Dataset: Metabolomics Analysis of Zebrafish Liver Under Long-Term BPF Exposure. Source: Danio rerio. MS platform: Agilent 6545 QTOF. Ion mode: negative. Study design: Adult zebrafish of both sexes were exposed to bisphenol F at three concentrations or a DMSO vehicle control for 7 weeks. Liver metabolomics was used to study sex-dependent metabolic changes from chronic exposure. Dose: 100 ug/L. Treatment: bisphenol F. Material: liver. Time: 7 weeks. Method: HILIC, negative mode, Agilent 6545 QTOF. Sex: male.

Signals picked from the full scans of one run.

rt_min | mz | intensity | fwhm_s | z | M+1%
6.43 | 337.1 | 3.6e2 | 8 | - | -
6.50 | 131.0 | 5.2e3 | 7 | - | -
6.50 | 147.0 | 1.8e3 | 24 | - | -
6.50 | 129.0 | 9.1e2 | 20 | - | -
6.50 | 113.0 | 4.9e2 | 4 | - | -
6.51 | 191.0 | 2.7e3 | 18 | - | -
6.51 | 305.0 | 6.1e2 | 5 | - | -
6.53 | 131.0 | 1.7e3 | 11 | - | -
6.53 | 487.2 | 6.2e2 | 5 | - | -
6.55 | 473.2 | 7.4e2 | 5 | - | -
6.56 | 161.0 | 3.0e3 | 11 | - | -
6.56 | 664.1 | 1.3e3 | 8 | 1 | 30
6.56 | 209.0 | 9.9e2 | 20 | - | -
6.56 | 87.0 | 5.1e2 | 25 | - | -
6.56 | 175.0 | 4.1e2 | 7 | - | -
6.58 | 533.1 | 4.0e2 | 4 | - | -
6.60 | 346.1 | 5.2e3 | 7 | 1 | 13
6.60 | 79.0 | 2.6e3 | 8 | - | -
6.60 | 266.9 | 8.1e2 | 5 | - | -
6.60 | 189.0 | 8.0e2 | 6 | - | -
6.60 | 173.0 | 5.7e2 | 33 | - | -
6.60 | 688.2 | 5.0e2 | 5 | - | -
6.61 | 111.0 | 4.2e3 | 8 | - | -
6.61 | 453.1 | 1.3e3 | 6 | - | -
6.61 | 104.0 | 5.3e2 | 14 | - | -
6.63 | 418.1 | 7.9e2 | 6 | - | -
6.63 | 653.1 | 4.7e2 | 5 | - | -
6.63 | 236.0 | 4.6e2 | 7 | - | -
6.66 | 306.1 | 4.4e4 | 8 | 1 | 8
6.66 | 613.2 | 8.8e2 | 7 | - | -
6.66 | 635.1 | 3.8e2 | 5 | - | -
6.71 | 102.1 | 1.0e3 | 10 | - | -
6.71 | 188.1 | 4.4e2 | 7 | - | -
6.73 | 146.0 | 2.1e4 | 9 | 1 | 5
6.73 | 128.0 | 6.3e2 | 10 | - | -
6.76 | 267.1 | 1.5e3 | 10 | - | -
6.78 | 662.1 | 6.7e3 | 8 | 1 | 19
6.78 | 540.1 | 1.7e3 | 8 | - | -
6.79 | 488.2 | 3.2e3 | 12 | 1 | 18
6.83 | 221.1 | 4.7e2 | 8 | - | -
